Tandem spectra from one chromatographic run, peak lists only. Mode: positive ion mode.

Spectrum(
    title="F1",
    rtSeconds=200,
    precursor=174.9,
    mz_values=np.array([156.9,174.9,122.9,138.9,160.0,134.9,166.9,98.4,152.9,155.9,133.9,120.9,140.9,157.9,116.9,139.9,148.6,116.9]),
    intensity_values=np.array([100,45,39,32,29,28,28,26,26,26,24,23,23,23,22,21,20,19])
)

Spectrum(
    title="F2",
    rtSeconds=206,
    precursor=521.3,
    mz_values=np.array([451.3,507.3,442.3,368.3,460.6,521.0,498.3,371.7,366.3,384.7,427.2,451.8,443.8,513.1,386.3,411.8,330.4,398.7]),
    intensity_values=np.array([100,83,70,63,62,54,53,50,49,49,49,47,46,46,45,45,44,44])
)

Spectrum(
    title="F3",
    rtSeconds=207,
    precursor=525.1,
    mz_values=np.array([525.1,159.0,396.5,193.9,449.6,452.7,488.6,410.7,444.0,509.0,269.1,525.1,314.3,430.7,428.6,482.8,317.3,425.3]),
    intensity_values=np.array([100,37,35,32,31,30,30,28,28,28,28,27,26,26,24,24,23,23])
)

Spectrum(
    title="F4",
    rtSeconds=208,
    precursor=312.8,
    mz_values=np.array([276.8,260.8,268.8,291.8,276.8,184.8,286.8,294.8,258.8,246.9,312.8,172.1,176.9,272.8,201.3,130.9,275.8,227.0]),
    intensity_values=np.array([100,73,65,47,46,44,44,42,40,38,38,37,37,36,35,34,33,32])
)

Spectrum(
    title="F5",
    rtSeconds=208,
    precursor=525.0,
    mz_values=np.array([525.0,412.6,380.7,458.6,463.9,525.1,484.1,254.8,390.2,425.9,511.4,337.2,346.8,408.7,412.0,340.5,525.2,150.9]),
    intensity_values=np.array([100,14,13,12,12,11,11,11,11,10,10,9,9,9,9,9,9,8])
)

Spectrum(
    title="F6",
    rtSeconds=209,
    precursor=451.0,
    mz_values=np.array([451.0,365.3,342.9,369.2,312.7,412.2,199.4,342.1,345.0,354.3,274.8,323.1,117.9,179.0,230.8,389.7,341.6,300.9]),
    intensity_values=np.array([100,45,34,31,31,29,29,28,28,28,27,27,24,24,24,24,23,21])
)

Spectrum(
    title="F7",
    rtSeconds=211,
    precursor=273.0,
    mz_values=np.array([198.8,234.8,161.0,204.8,260.8,217.9,60.5,124.8,156.5,167.9,203.8,216.8,184.8,184.9,153.0,198.8,158.9,242.3]),
    intensity_values=np.array([100,83,49,49,43,42,41,41,41,41,41,40,37,37,34,34,33,33])
)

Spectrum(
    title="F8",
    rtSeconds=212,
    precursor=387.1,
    mz_values=np.array([205.0,178.0,282.8,279.7,280.8,350.7,76.2,197.0,243.5,182.4,223.8,129.9,139.9,290.8,185.0,264.7,333.2,346.1]),
    intensity_values=np.array([100,55,48,46,41,41,40,40,38,37,37,36,36,36,36,36,36,36])
)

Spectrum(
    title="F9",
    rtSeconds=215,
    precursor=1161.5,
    mz_values=np.array([241.0,242.0,493.3,653.0,87.5,236.0,894.2,237.0,967.9,173.7,926.5,445.1,943.6,197.0,241.2,242.6,239.0,235.7]),
    intensity_values=np.array([100,83,65,51,48,46,41,37,36,31,31,29,28,26,26,24,22,17])
)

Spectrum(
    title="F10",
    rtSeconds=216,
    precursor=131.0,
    mz_values=np.array([99.0,116.9]),
    intensity_values=np.array([100,67])
)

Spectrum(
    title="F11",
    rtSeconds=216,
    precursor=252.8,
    mz_values=np.array([234.8,216.8,130.9,185.8,173.9,244.8,82.7,252.8,115.1,162.6,236.8,239.8,120.9,155.0,170.3,99.4,217.8,152.9]),
    intensity_values=np.array([100,58,35,35,34,33,32,31,30,30,29,29,27,27,27,25,25,25])
)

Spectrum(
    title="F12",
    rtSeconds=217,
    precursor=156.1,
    mz_values=np.array([142.9,133.9,97.9,134.9,120.9,124.9,106.9,106.9,115.9,112.9,55.9,152.9]),
    intensity_values=np.array([100,65,59,48,47,45,42,40,40,39,31,15])
)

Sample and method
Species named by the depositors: Bryozoans and Tunicates
Instrument: maXis
Study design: Benthic interaction samples (mostly bryozoans and tunicates) were collected from ARMS plates in Moorea.
Preparation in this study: Extracted with ethyl acetate and methanol; UPLC-MS/MS on a Bruker maXis qTOF.
Run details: extract: ethyl acetate and methanol; method: UPLC-MS/MS qTOF maXis; setting: ARMS plates, Moorea, Pacific Ocean
Title: Moorea Interactions 2014 UPLC-MS/MS qTOF Maxis
Keywords: Test complete submission
